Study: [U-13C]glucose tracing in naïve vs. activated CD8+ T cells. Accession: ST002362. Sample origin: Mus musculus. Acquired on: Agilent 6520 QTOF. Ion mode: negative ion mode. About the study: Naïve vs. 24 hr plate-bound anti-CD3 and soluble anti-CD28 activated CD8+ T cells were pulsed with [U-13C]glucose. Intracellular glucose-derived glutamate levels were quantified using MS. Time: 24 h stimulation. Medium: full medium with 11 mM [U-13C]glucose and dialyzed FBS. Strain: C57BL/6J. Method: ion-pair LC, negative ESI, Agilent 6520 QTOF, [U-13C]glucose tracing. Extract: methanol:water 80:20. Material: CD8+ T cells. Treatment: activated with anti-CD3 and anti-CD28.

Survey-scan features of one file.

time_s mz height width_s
393 767.735 4.7e3 1
393 887.694 4.1e3 1
393 827.714 3.8e3 2
393 947.673 3.6e3 1
393 1078.622 3.2e3 1
393 1007.652 3.1e3 1
393 911.351 2.0e3 1
393 864.034 1.9e3 1
393 1127.613 1.8e3 1
393 944.011 1.7e3 1
393 1198.576 1.5e3 1
393 871.367 1.4e3 1
393 951.335 1.4e3 1
393 1031.310 1.3e3 1
393 1023.983 1.3e3 1
393 918.680 1.3e3 3
393 1158.591 1.2e3 1
393 1149.590 1.2e3 1
393 991.321 1.2e3 1
393 824.052 1.2e3 1
393 1067.634 2.8e3 1
393 1116.620 2.8e3 1
393 1296.555 2.0e3 1
393 896.694 1.9e3 1
393 1096.627 1.9e3 1
393 969.342 1.8e3 1
393 904.022 1.6e3 1
393 983.992 1.4e3 1
393 577.807 1.3e3 2
393 746.758 1.2e3 2
394 277.033 1.9e3 1
394 218.933 1.5e3 4
394 1263.615 1.9e3 1
394 505.842 1.7e3 3
394 940.055 4.8e3 1
394 907.394 4.4e3 1
394 1107.330 4.0e3 1
394 1147.318 3.5e3 1
394 900.069 3.4e3 1
394 1100.004 2.9e3 2
394 1252.625 2.8e3 1
394 1179.981 2.8e3 1
394 1139.987 2.6e3 2
394 316.915 2.5e3 2
394 1339.926 2.2e3 1
394 1372.586 2.0e3 1
394 1299.941 1.8e3 1
394 915.722 1.7e3 1
394 1387.239 1.7e3 1
394 1379.913 1.6e3 1
394 1312.599 1.5e3 1
394 1419.900 1.5e3 1
394 158.924 1.5e3 1
394 1095.665 1.3e3 1
394 1083.676 4.8e3 1
394 1020.029 4.6e3 1
394 980.040 4.3e3 1
394 1132.665 4.2e3 1
394 652.813 4.1e3 1
394 952.720 4.0e3 1
394 772.775 3.7e3 1
394 832.758 3.5e3 1
394 178.941 3.3e3 2
394 712.792 2.6e3 1
394 972.714 2.5e3 1
394 1072.679 2.4e3 1
394 1092.676 2.2e3 1
394 1052.688 2.1e3 1
394 436.875 2.0e3 1
394 1219.962 1.9e3 1
394 1172.649 1.7e3 1
394 796.760 1.5e3 1
394 1212.636 1.4e3 1
394 860.079 1.2e3 1
395 292.928 1.7e3 2
395 966.027 1.6e3 1
395 277.035 2.7e3 2
395 936.683 4.7e3 2
395 114.027 3.2e3 2
395 248.078 3.2e3 1
395 197.038 3.0e3 3
395 132.946 1.6e3 7
395 250.084 1.5e3 1
395 290.062 1.4e3 3
395 287.057 1.2e3 3
396 636.785 3.8e3 2
396 197.040 3.7e3 2
396 516.825 3.5e3 2
396 587.797 2.9e3 3
396 192.023 2.5e3 1
396 179.055 2.4e3 1
396 1056.643 2.2e3 2
396 201.071 1.8e3 4
396 767.740 1.5e3 3
396 996.662 1.5e3 2
396 756.744 2.9e3 2
396 527.819 2.4e3 3
396 379.144 2.4e3 2
396 647.779 2.2e3 2
396 958.664 2.2e3 2
